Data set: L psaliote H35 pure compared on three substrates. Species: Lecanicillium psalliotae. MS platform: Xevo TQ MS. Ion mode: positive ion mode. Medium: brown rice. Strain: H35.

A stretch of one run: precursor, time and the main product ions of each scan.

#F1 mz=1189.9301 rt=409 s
(1187.6493,100)  (802.4417,78)  (573.2837,71)  (574.2923,71)  (801.4387,63)  (1074.5791,59)  (803.4216,56)  (575.2914,52)  (371.1586,50)  (1187.7301,39)

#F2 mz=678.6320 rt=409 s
(303.0449,100)  (384.2297,98)  (676.6374,91)  (645.3834,89)  (479.2934,84)  (524.3404,84)  (339.2596,82)  (648.5701,82)  (577.4216,73)  (235.2106,70)

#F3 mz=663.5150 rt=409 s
(630.3549,100)  (425.2888,90)  (377.3096,47)  (537.4089,43)  (648.4607,42)  (551.3032,40)  (404.2682,39)  (368.2478,33)  (364.2480,32)  (648.5308,32)

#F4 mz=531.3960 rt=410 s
(395.2209,100)  (266.2650,80)  (470.3643,67)  (461.3356,60)  (390.2864,49)  (375.2971,47)  (121.1008,41)  (422.1668,41)  (493.2859,40)  (262.2550,36)

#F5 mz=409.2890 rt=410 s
(351.9614,100)  (392.3005,74)  (391.4531,66)  (183.1131,64)  (165.1264,54)  (391.2963,53)  (159.1167,51)  (229.1209,48)  (395.3302,43)  (107.0839,42)

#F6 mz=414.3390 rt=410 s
(158.1162,100)  (396.3412,23)  (56.0509,17)  (368.3570,17)  (398.3176,14)  (378.3432,14)  (154.1207,14)  (354.3036,12)  (141.1184,10)  (332.2375,8)

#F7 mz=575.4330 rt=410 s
(536.2965,100)  (388.1671,95)  (181.1030,66)  (195.1153,66)  (404.2673,57)  (425.2196,57)  (534.3331,57)  (163.1145,55)  (347.2116,55)  (444.3464,55)

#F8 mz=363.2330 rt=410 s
(264.1572,100)  (345.2511,67)  (246.1460,49)  (265.1586,21)  (332.2521,18)  (137.0626,16)  (346.2655,14)  (213.1570,13)  (323.2133,11)  (187.1475,10)

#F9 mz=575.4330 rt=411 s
(444.3295,100)  (559.3184,47)  (391.3006,44)  (445.3487,42)  (546.4700,41)  (550.4188,40)  (182.0779,39)  (301.0819,38)  (535.3317,37)  (457.3218,35)

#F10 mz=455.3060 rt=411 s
(439.3182,100)  (315.1949,68)  (415.2939,61)  (259.1810,57)  (412.3456,48)  (381.3191,44)  (166.0909,41)  (235.1364,41)  (439.2834,41)  (226.1291,36)

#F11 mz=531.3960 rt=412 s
(531.3962,100)  (395.2235,28)  (418.2239,15)  (395.2377,14)  (93.0696,10)  (213.1235,9)  (492.3180,7)  (357.2437,7)  (394.2458,7)  (465.2435,7)

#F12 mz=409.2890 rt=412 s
(395.2930,100)  (121.1011,90)  (266.1999,90)  (341.2558,85)  (364.3103,84)  (182.0972,63)  (250.1659,53)  (209.1249,49)  (284.1810,49)  (266.1711,46)

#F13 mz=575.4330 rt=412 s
(444.3243,100)  (444.3457,84)  (445.3435,18)  (446.3404,13)  (220.2145,13)  (558.2832,12)  (464.4738,10)  (501.1414,10)  (400.1968,10)  (450.4610,9)

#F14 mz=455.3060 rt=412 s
(455.3099,100)  (253.1220,44)  (189.0919,29)  (285.1828,25)  (392.2321,25)  (425.3183,25)  (422.3130,23)  (410.3296,23)  (251.1717,21)  (439.3290,16)

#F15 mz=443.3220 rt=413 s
(409.3135,100)  (426.3313,26)  (263.1866,24)  (283.1759,23)  (173.0974,22)  (425.3121,21)  (207.1000,21)  (189.0975,19)  (427.3170,18)  (147.1205,15)

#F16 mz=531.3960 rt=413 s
(395.2328,100)  (396.2411,49)  (404.1220,47)  (375.3004,45)  (394.2096,37)  (390.2108,31)  (489.2647,25)  (493.3346,23)  (195.1331,23)  (407.1995,23)

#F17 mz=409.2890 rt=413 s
(376.3001,100)  (175.1109,69)  (236.1592,59)  (249.1643,59)  (252.1866,53)  (292.2101,50)  (409.2863,45)  (281.1882,44)  (183.1134,39)  (380.3067,36)

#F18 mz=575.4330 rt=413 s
(444.3346,100)  (558.4807,46)  (536.3367,26)  (546.4883,26)  (264.2087,21)  (264.2457,19)  (298.1889,19)  (531.4065,17)  (224.1742,16)  (535.3461,16)

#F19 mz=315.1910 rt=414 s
(241.1646,100)  (138.1229,86)  (109.0633,70)  (245.1536,70)  (203.1002,68)  (223.1371,63)  (189.0801,61)  (188.1338,54)  (280.2145,54)  (299.2247,51)

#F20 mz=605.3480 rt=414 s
(573.2941,100)  (574.2944,56)  (298.1377,42)  (408.2162,30)  (297.1268,25)  (575.2935,25)  (300.1533,24)  (299.1506,18)  (346.0921,18)  (565.2405,14)

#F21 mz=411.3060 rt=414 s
(251.1748,100)  (191.1011,92)  (271.2206,58)  (393.2984,47)  (368.2607,46)  (91.0552,41)  (268.1708,41)  (285.1895,41)  (267.1491,40)  (246.1481,39)

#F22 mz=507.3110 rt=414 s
(507.3071,100)  (467.3095,14)  (290.1055,14)  (465.3231,11)  (466.3141,7)  (465.2950,7)  (466.3410,6)  (450.3007,5)  (466.2593,5)  (469.3594,4)

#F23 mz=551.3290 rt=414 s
(511.3055,100)  (509.3257,42)  (180.1031,32)  (316.1449,32)  (166.0876,31)  (342.1646,29)  (178.0856,27)  (140.1055,24)  (510.3404,21)  (275.1476,20)

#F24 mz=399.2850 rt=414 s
(384.2803,100)  (383.1630,78)  (283.2630,70)  (324.2309,65)  (221.2333,62)  (315.1715,50)  (158.1065,48)  (246.1378,48)  (296.2370,44)  (324.2527,42)

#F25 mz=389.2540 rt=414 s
(244.1948,100)  (265.1611,66)  (266.1633,50)  (267.1780,45)  (220.0652,43)  (315.2448,42)  (247.1284,39)  (225.1259,30)  (237.1681,30)  (213.1631,28)

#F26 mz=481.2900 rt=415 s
(481.2917,100)  (355.2237,13)  (356.2040,2)  (356.2287,2)  (355.4332,1)  (357.2351,1)

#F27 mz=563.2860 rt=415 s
(448.3403,100)  (276.2670,52)  (462.3605,44)  (523.2974,38)  (548.5160,36)  (423.3561,26)  (449.3475,17)  (523.3790,14)  (464.3644,14)  (286.0512,12)

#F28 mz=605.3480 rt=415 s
(573.2914,100)  (298.1407,30)  (574.2908,26)  (575.3072,26)  (299.1438,21)  (591.2490,17)  (363.1169,14)  (520.4420,14)  (272.1585,14)  (408.2148,13)

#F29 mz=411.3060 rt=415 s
(302.1571,100)  (393.3095,99)  (93.0703,75)  (187.0763,74)  (171.1203,67)  (299.1485,46)  (122.0880,45)  (304.2310,45)  (186.1414,43)  (394.3150,39)

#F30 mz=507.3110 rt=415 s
(507.3083,100)  (465.3319,65)  (465.2927,57)  (467.3137,53)  (468.3226,22)  (397.2432,21)  (449.2923,16)  (362.2991,13)  (320.1788,11)  (404.3317,11)

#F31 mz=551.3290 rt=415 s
(180.0991,100)  (511.3052,95)  (397.2481,77)  (533.2958,67)  (166.0885,62)  (439.2623,56)  (276.1643,54)  (551.3218,53)  (479.2763,51)  (437.2493,51)

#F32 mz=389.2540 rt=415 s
(266.1647,100)  (227.1448,94)  (267.1730,93)  (373.2927,56)  (321.2219,42)  (163.1467,36)  (280.1947,36)  (251.1398,33)  (286.1120,29)  (363.3061,28)

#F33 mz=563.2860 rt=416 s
(462.3536,100)  (448.3374,82)  (276.2673,57)  (523.2974,23)  (463.3559,19)  (548.5042,14)  (464.2870,11)  (523.3763,10)  (523.3505,9)  (247.2307,9)

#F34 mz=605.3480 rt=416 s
(573.2905,100)  (298.1389,61)  (299.1465,44)  (300.1534,31)  (408.2133,29)  (574.2947,25)  (270.1426,21)  (297.1327,21)  (464.3349,19)  (409.2157,19)

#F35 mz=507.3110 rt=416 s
(466.3097,100)  (467.4365,54)  (465.3204,52)  (465.2942,45)  (423.3370,45)  (481.2879,44)  (467.3111,43)  (124.1138,32)  (467.3297,28)  (307.2822,27)

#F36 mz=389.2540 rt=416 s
(267.1744,100)  (358.2740,46)  (266.1709,41)  (227.1410,38)  (268.1852,34)  (239.1488,29)  (373.2895,27)  (266.1570,21)  (265.1616,18)  (266.2017,17)

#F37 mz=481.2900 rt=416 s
(481.2924,100)  (202.1469,11)  (356.2219,7)  (446.3254,6)  (303.2492,5)  (355.2324,5)  (426.2660,4)  (439.2668,4)  (462.2676,4)  (450.2932,4)

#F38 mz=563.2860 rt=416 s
(276.2672,100)  (462.3571,85)  (523.3778,74)  (523.3050,51)  (524.3914,36)  (548.5021,35)  (563.2829,30)  (448.3375,20)  (436.3708,20)  (524.3045,18)

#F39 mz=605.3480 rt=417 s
(573.2926,100)  (298.1377,72)  (574.2925,50)  (408.2082,32)  (297.1357,30)  (435.2174,22)  (299.1540,22)  (299.1365,21)  (575.3059,14)  (530.2914,14)

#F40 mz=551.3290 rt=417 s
(180.1022,100)  (166.0871,54)  (510.3351,46)  (262.2478,43)  (396.2118,35)  (513.3083,35)  (509.3353,33)  (431.2876,32)  (511.2991,32)  (432.2906,28)

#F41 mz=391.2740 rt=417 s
(267.1766,100)  (358.2825,69)  (358.2615,61)  (359.2779,46)  (321.2289,45)  (266.1709,42)  (211.1436,37)  (268.1851,29)  (181.1569,26)  (81.0710,24)

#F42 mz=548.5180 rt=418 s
(276.2671,100)  (507.3392,97)  (507.3034,37)  (509.3267,30)  (137.0607,26)  (166.0828,25)  (277.2736,23)  (180.1010,20)  (508.2891,19)  (509.2942,18)

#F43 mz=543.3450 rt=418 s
(543.3372,100)  (333.2296,10)  (526.4127,8)  (483.3130,8)  (418.1826,6)  (69.0673,6)  (511.3085,5)  (514.3542,5)  (278.1537,5)  (502.3095,5)

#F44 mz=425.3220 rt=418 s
(301.2194,100)  (365.2873,75)  (393.3097,52)  (377.2860,48)  (365.2759,31)  (269.1812,29)  (393.3253,29)  (407.3334,29)  (302.2255,28)  (85.0621,27)

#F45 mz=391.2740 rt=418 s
(267.1720,100)  (303.2065,58)  (266.1709,53)  (269.1823,52)  (211.1496,51)  (307.2085,40)  (268.1840,37)  (249.1695,30)  (253.1599,28)  (165.8283,27)

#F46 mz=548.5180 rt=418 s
(507.3085,100)  (507.3459,85)  (508.3070,75)  (276.2669,62)  (509.3294,45)  (508.3421,39)  (509.3089,36)  (449.2980,28)  (494.3141,17)  (140.1064,16)

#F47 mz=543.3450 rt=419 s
(276.1289,100)  (81.0689,88)  (306.1905,86)  (421.2100,69)  (527.3810,68)  (259.1489,65)  (250.1756,64)  (527.3181,63)  (536.7227,59)  (348.2139,58)

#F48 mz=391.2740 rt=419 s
(268.1867,100)  (311.2493,73)  (267.1748,66)  (268.1691,54)  (237.1683,32)  (266.1636,31)  (249.1627,28)  (248.1557,27)  (251.1721,26)  (196.1230,25)

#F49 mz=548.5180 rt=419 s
(509.3172,100)  (507.3028,84)  (276.2679,71)  (507.3475,27)  (511.3157,24)  (508.3095,23)  (509.3474,23)  (506.2845,18)  (259.2386,15)  (510.3262,15)

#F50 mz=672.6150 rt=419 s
(630.3809,100)  (316.2245,96)  (634.2957,91)  (643.3115,83)  (640.3835,61)  (296.0929,56)  (360.2850,47)  (639.4172,46)  (371.2297,39)  (628.4174,38)

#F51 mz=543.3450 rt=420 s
(402.1664,100)  (527.3109,84)  (421.1927,71)  (361.1371,68)  (526.4040,62)  (505.3006,51)  (365.1507,50)  (514.3969,43)  (244.0587,41)  (420.1947,38)

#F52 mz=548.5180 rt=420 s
(509.3215,100)  (276.2684,63)  (507.2987,53)  (507.3244,46)  (431.2870,38)  (276.2572,25)  (491.3073,22)  (510.3317,21)  (508.3160,19)  (264.2618,17)

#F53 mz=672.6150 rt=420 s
(639.3511,100)  (578.3170,59)  (611.4958,59)  (300.1812,56)  (386.2574,56)  (640.3681,43)  (651.0217,43)  (298.1795,40)  (634.3016,40)  (393.3031,38)

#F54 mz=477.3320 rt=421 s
(401.3207,100)  (477.3364,83)  (319.1678,82)  (445.3087,77)  (275.1775,46)  (446.3114,44)  (183.1181,37)  (402.3213,33)  (320.1751,27)  (321.1800,23)

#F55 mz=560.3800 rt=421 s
(375.3051,100)  (512.3381,67)  (530.3263,47)  (394.3199,31)  (376.3088,25)  (268.1798,18)  (524.3399,18)  (513.3358,18)  (290.1013,16)  (521.3143,14)

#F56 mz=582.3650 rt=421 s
(582.3564,100)  (348.1776,54)  (316.2538,47)  (177.0157,37)  (253.1522,36)  (563.3181,32)  (289.0596,31)  (365.0954,25)  (539.3647,24)  (462.2519,24)

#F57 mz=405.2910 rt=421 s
(283.1651,100)  (391.3003,81)  (227.1405,72)  (375.3024,67)  (390.2934,64)  (121.0987,60)  (281.1906,50)  (280.1811,49)  (285.1809,46)  (249.1576,42)

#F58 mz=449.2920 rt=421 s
(409.3127,100)  (251.1882,85)  (410.3194,62)  (308.1230,50)  (352.1314,46)  (374.3468,38)  (413.1209,34)  (326.1756,29)  (434.3263,29)  (443.5033,28)

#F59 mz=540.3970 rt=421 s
(499.3387,100)  (500.3440,25)  (410.2923,20)  (479.3588,18)  (501.3254,11)  (500.2869,11)  (522.5342,10)  (434.2682,9)  (445.3373,8)  (315.2338,8)

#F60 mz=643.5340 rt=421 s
(351.2477,100)  (265.1221,66)  (352.2354,40)  (265.1087,36)  (351.2744,33)  (262.2520,30)  (326.1353,27)  (248.0959,24)  (542.3527,23)  (248.0815,20)
